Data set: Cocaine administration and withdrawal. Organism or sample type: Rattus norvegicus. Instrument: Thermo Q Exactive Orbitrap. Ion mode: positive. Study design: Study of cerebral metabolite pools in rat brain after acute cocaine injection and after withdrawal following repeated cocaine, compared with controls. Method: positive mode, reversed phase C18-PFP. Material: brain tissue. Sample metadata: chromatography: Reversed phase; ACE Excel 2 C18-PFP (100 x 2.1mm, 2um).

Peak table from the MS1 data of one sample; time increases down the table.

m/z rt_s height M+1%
568.4 320 2.7e4 -
558.2 320 2.5e4 -
464.6 320 2.4e4 -
562.1 320 2.4e4 -
602.1 320 2.4e4 -
298.4 320 2.3e4 -
309.2 320 3.3e4 -
821.4 320 4.1e4 -
356.2 320 2.8e4 -
400.3 320 2.7e4 -
660.4 320 2.5e4 -
881.9 320 2.4e4 -
471.4 321 6.2e4 -
444.2 321 5.0e4 -
532.4 321 3.9e4 -
405.5 321 3.7e4 -
489.4 321 3.5e4 -
576.4 321 3.0e4 -
629.3 321 2.9e4 -
674.4 321 2.9e4 -
488.2 321 2.5e4 -
582.4 321 2.5e4 -
904.0 321 2.4e4 -
907.6 321 2.4e4 -
503.4 321 2.3e4 -
244.3 321 9.6e4 -
542.4 321 9.2e4 -
237.1 321 7.8e4 -
522.2 321 5.9e4 -
471.1 321 5.3e4 -
564.1 321 4.8e4 -
464.3 321 4.5e4 -
537.4 321 4.3e4 -
439.5 321 3.4e4 -
228.3 321 3.3e4 -
551.2 321 2.8e4 -
460.6 321 2.7e4 -
254.1 322 1.0e5 -
245.2 322 8.0e4 -
497.2 322 7.9e4 51
228.5 322 5.3e4 -
255.2 322 4.6e4 -
548.1 322 4.5e4 -
517.4 322 2.6e4 -
541.5 322 2.5e4 -
661.3 322 8.0e4 -
501.3 322 4.8e4 -
550.2 322 4.0e4 -
549.1 322 4.0e4 -
519.3 322 2.6e4 -
518.4 322 4.1e4 -
544.6 322 2.8e4 -
323.3 323 3.9e4 -
256.6 323 3.2e4 -
494.3 324 7.5e4 37
630.5 324 3.8e4 -
368.3 324 3.8e4 -
302.2 324 2.9e4 -
602.0 324 2.6e4 -
526.3 324 2.5e4 -
665.3 324 2.4e4 -
318.1 324 7.3e4 -
316.1 324 4.9e4 -
319.1 324 3.1e4 -
684.5 324 2.7e4 -
307.4 324 2.7e4 -
301.1 324 2.4e4 -
714.2 325 7.0e4 -
719.5 325 2.9e4 63
164.3 325 2.9e4 -
685.5 325 2.6e4 -
587.4 325 2.6e4 -
586.0 325 2.5e4 -
640.5 325 5.5e4 -
679.5 325 4.2e4 -
722.5 325 4.0e4 -
683.5 325 3.4e4 -
723.6 325 3.0e4 -
269.0 325 2.9e4 -
601.4 325 2.8e4 -
727.6 325 2.5e4 -
680.3 326 5.6e4 -
634.4 326 5.3e4 -
544.3 326 4.4e4 -
415.4 326 4.2e4 -
454.4 326 2.8e4 -
410.3 326 2.5e4 -
513.6 326 2.3e4 -
546.3 326 7.3e4 52
590.4 326 7.0e4 -
663.4 326 5.1e4 -
419.4 326 5.0e4 -
664.4 326 4.1e4 -
459.5 326 4.0e4 39
635.5 326 3.5e4 -
414.4 326 3.4e4 -
322.3 326 2.8e4 -
377.3 326 2.7e4 -
366.2 326 2.6e4 -
432.3 326 2.5e4 -
426.2 326 2.3e4 -
502.3 326 9.6e4 37
478.3 326 8.2e4 39
458.4 326 6.9e4 -
500.3 326 6.3e4 -
463.5 326 5.9e4 -
551.5 326 5.7e4 50
639.5 326 5.1e4 -
678.5 326 4.8e4 -
413.8 326 3.7e4 -
548.5 326 2.8e4 -
602.5 326 2.7e4 -
420.4 326 2.7e4 -
709.1 326 2.6e4 -
579.0 326 2.5e4 -
520.5 327 9.7e4 -
399.4 327 9.0e4 35
96.2 327 5.5e4 -
536.2 327 5.1e4 47
290.0 327 4.8e4 -
516.4 327 3.2e4 -
344.1 327 3.1e4 -
580.1 327 2.8e4 -
864.6 327 2.3e4 -
607.3 327 9.5e4 -
289.1 327 4.6e4 -
595.4 327 4.5e4 -
511.5 327 4.2e4 35
589.4 327 3.9e4 -
573.4 327 3.3e4 40
516.7 327 3.1e4 -
575.7 327 3.0e4 -
350.5 327 2.6e4 -
583.9 327 2.6e4 -
577.5 327 2.3e4 -
272.3 328 9.7e4 -
273.0 328 7.5e4 -
569.2 328 6.2e4 43
543.4 328 5.4e4 -
532.9 328 4.7e4 -
469.5 328 4.3e4 -
268.3 328 3.3e4 -
534.0 328 3.2e4 -
563.4 328 3.0e4 -
586.4 328 3.0e4 -
470.4 328 2.7e4 -
677.6 328 2.6e4 -
515.6 328 2.5e4 -
605.5 328 7.2e4 -
550.3 328 3.2e4 -
669.0 328 2.6e4 -
571.3 328 2.5e4 -
375.4 328 8.4e4 -
443.5 328 4.2e4 -
585.3 328 3.0e4 -
612.9 328 2.8e4 -
353.4 328 2.6e4 -
386.3 328 2.6e4 -
268.6 329 3.2e4 -
482.3 329 2.8e4 -
473.3 329 2.4e4 -
385.3 329 3.2e4 -
299.2 329 2.7e4 -
430.3 329 2.6e4 -
328.2 329 2.4e4 -
103.2 330 4.1e4 -
329.2 330 3.9e4 -
882.2 330 2.8e4 -
661.6 330 2.8e4 -
438.4 330 2.8e4 -
467.4 330 2.6e4 -
358.2 330 2.5e4 -
644.4 330 2.5e4 -
472.2 330 2.4e4 -
622.4 330 2.4e4 -
688.3 330 2.4e4 -
556.4 330 2.3e4 -
421.3 330 2.3e4 -
656.3 330 7.6e4 53
351.3 330 6.1e4 32
282.6 330 5.5e4 -
425.3 330 3.6e4 -
664.4 330 3.3e4 -
496.4 331 7.5e4 36
642.2 331 6.6e4 52
420.4 331 4.3e4 -
429.4 331 3.0e4 -
283.2 331 2.7e4 -
338.4 331 2.6e4 -
679.8 331 2.4e4 -
512.3 331 2.4e4 -
332.1 331 9.1e4 -
521.7 331 4.5e4 -
732.5 331 4.5e4 -
613.5 331 3.5e4 -
292.2 331 3.0e4 -
336.3 331 2.8e4 -
380.3 331 2.5e4 -
426.3 331 2.5e4 -
379.3 332 5.1e4 -
315.2 332 7.3e4 -
300.4 332 8.0e4 -
303.4 332 4.3e4 -
732.3 332 4.2e4 -
693.2 332 4.0e4 68
677.3 332 3.9e4 -
679.3 332 3.8e4 -
459.2 332 3.8e4 -
645.5 332 3.3e4 -
681.4 332 3.2e4 -
479.6 332 3.2e4 -
583.7 332 2.6e4 -
316.3 333 8.3e4 -
318.3 333 6.1e4 -
641.2 333 6.0e4 -
502.4 333 5.1e4 -
638.2 333 4.5e4 63
359.2 333 4.4e4 -
666.9 333 4.2e4 -
678.2 333 4.2e4 -
341.5 333 2.5e4 -
330.2 333 5.1e4 -
355.3 333 5.0e4 -
452.4 333 3.0e4 45
635.5 333 2.8e4 -
411.1 333 2.6e4 -
164.3 333 2.4e4 -
658.4 333 2.3e4 67
422.3 334 4.1e4 -
449.6 334 3.2e4 -
423.3 334 2.6e4 -
531.4 334 2.5e4 -
422.1 334 5.6e4 -
428.4 334 2.6e4 -
296.2 335 9.5e4 -
301.3 335 6.5e4 -
335.3 335 6.1e4 -
297.3 335 3.8e4 -
427.2 335 5.4e4 -
333.2 335 4.5e4 -
192.3 335 3.7e4 -
271.3 335 3.6e4 -
288.1 335 2.9e4 -
535.8 335 2.4e4 -
456.4 336 3.5e4 -
95.6 336 3.2e4 -
256.5 336 5.9e4 -
457.4 336 3.4e4 -
403.4 336 2.5e4 -
821.5 337 4.9e4 -
351.3 337 4.7e4 -
340.5 337 4.4e4 -
464.9 337 3.5e4 -
398.3 337 2.8e4 -
864.5 337 2.6e4 -
906.7 337 2.5e4 -
590.5 337 2.4e4 -
439.3 337 2.4e4 -
346.2 337 6.2e4 -
341.1 337 5.5e4 -
563.2 337 3.8e4 -
564.4 337 3.0e4 -
329.4 337 2.8e4 -
881.9 337 2.7e4 -
890.1 337 2.4e4 74
591.3 338 6.7e4 -
345.0 338 6.7e4 -
708.3 338 6.1e4 -
325.3 338 6.1e4 -
562.5 338 5.4e4 -
565.3 338 4.9e4 -
845.8 338 3.9e4 -
567.2 338 3.8e4 54
255.2 338 3.3e4 -
713.4 338 3.3e4 51
552.9 338 3.1e4 -
710.3 338 3.0e4 -
356.1 338 3.0e4 -
780.5 338 2.7e4 -
464.2 338 2.7e4 -
750.7 338 2.7e4 -
886.5 338 2.6e4 -
887.6 338 2.5e4 88
876.9 338 2.4e4 -
585.5 338 2.4e4 -
344.3 338 1.0e5 -
342.3 338 6.1e4 -
282.5 338 4.8e4 -
336.4 338 4.7e4 -
547.3 338 4.1e4 38
352.2 338 3.7e4 -
711.2 338 3.6e4 -
782.5 338 2.4e4 -
471.3 338 2.3e4 -
648.6 338 1.0e5 -
322.2 339 8.7e4 29
327.3 339 7.3e4 36
305.3 339 4.1e4 -
510.3 339 2.6e4 -
513.5 339 2.4e4 -
363.2 339 3.7e4 -
709.3 339 3.1e4 -
759.5 339 2.5e4 -
198.2 340 1.1e5 -
365.3 340 3.4e4 -
263.1 340 2.8e4 -
456.4 340 2.7e4 -
715.4 340 2.4e4 -
157.2 340 2.4e4 -
429.2 340 2.4e4 -
877.8 340 2.4e4 -
820.4 341 7.9e4 -
733.9 341 6.1e4 -
339.3 341 5.5e4 -
335.3 341 4.1e4 -
638.5 341 2.8e4 -
256.2 341 2.6e4 -
580.4 341 2.5e4 -
716.3 341 7.3e4 58
758.5 341 5.9e4 -
358.2 341 4.6e4 -
455.5 341 4.3e4 -
583.3 341 4.3e4 50
613.5 341 4.3e4 -
593.5 341 4.0e4 -
298.2 341 3.9e4 -
366.3 341 3.8e4 -
733.5 341 3.7e4 -
682.3 341 3.7e4 -
619.6 341 3.5e4 -
592.3 341 3.5e4 -
493.4 341 3.2e4 -
612.4 341 3.1e4 -
628.5 341 3.0e4 -
600.5 341 2.9e4 -
490.3 341 2.9e4 -
217.2 341 2.9e4 -
901.7 341 2.9e4 -
617.1 341 2.9e4 -
303.3 341 2.7e4 -
465.4 341 2.7e4 -
432.3 341 2.7e4 -
617.9 341 2.7e4 -
664.4 341 2.7e4 -
707.4 341 2.6e4 -
476.5 341 2.6e4 -
663.6 341 2.6e4 -
477.3 341 2.5e4 -
443.6 341 2.5e4 -
865.0 341 2.4e4 -
386.2 341 2.3e4 -
96.2 342 7.3e4 -
331.4 342 4.8e4 -
367.3 342 3.9e4 -
314.3 342 3.5e4 -
548.2 342 3.0e4 -
730.4 342 3.0e4 -
625.2 342 2.6e4 -
615.4 342 4.6e4 -
614.3 342 4.2e4 -
373.6 342 4.0e4 -
616.6 342 3.5e4 -
549.2 342 3.2e4 -
902.7 342 2.7e4 -
166.1 342 2.4e4 -
610.4 342 5.1e4 -
268.5 342 3.0e4 -
193.1 342 2.8e4 -
275.0 342 2.4e4 -
496.3 342 2.4e4 -
808.6 343 3.0e4 -
188.1 343 2.3e4 -
380.6 343 8.4e4 -
381.4 343 5.2e4 -
308.2 343 3.5e4 -
361.3 344 5.5e4 -
780.2 344 2.5e4 -
197.0 344 3.8e4 -
720.7 345 3.0e4 -
288.9 345 2.9e4 -
329.3 345 2.8e4 -
195.2 345 2.7e4 -
173.2 345 2.6e4 -
300.2 345 8.5e4 24
191.2 345 6.2e4 -
324.2 345 2.3e4 -
315.2 346 6.6e4 -
165.0 346 7.2e4 -
332.1 346 4.4e4 -
602.4 348 4.5e4 -
697.7 348 4.5e4 60
129.2 348 3.0e4 -
374.9 348 6.1e4 -
408.2 348 4.5e4 -
785.5 348 3.0e4 -
732.3 348 2.9e4 -
556.4 348 2.7e4 -
822.5 348 2.6e4 -
284.2 348 2.5e4 -
903.8 348 2.4e4 -
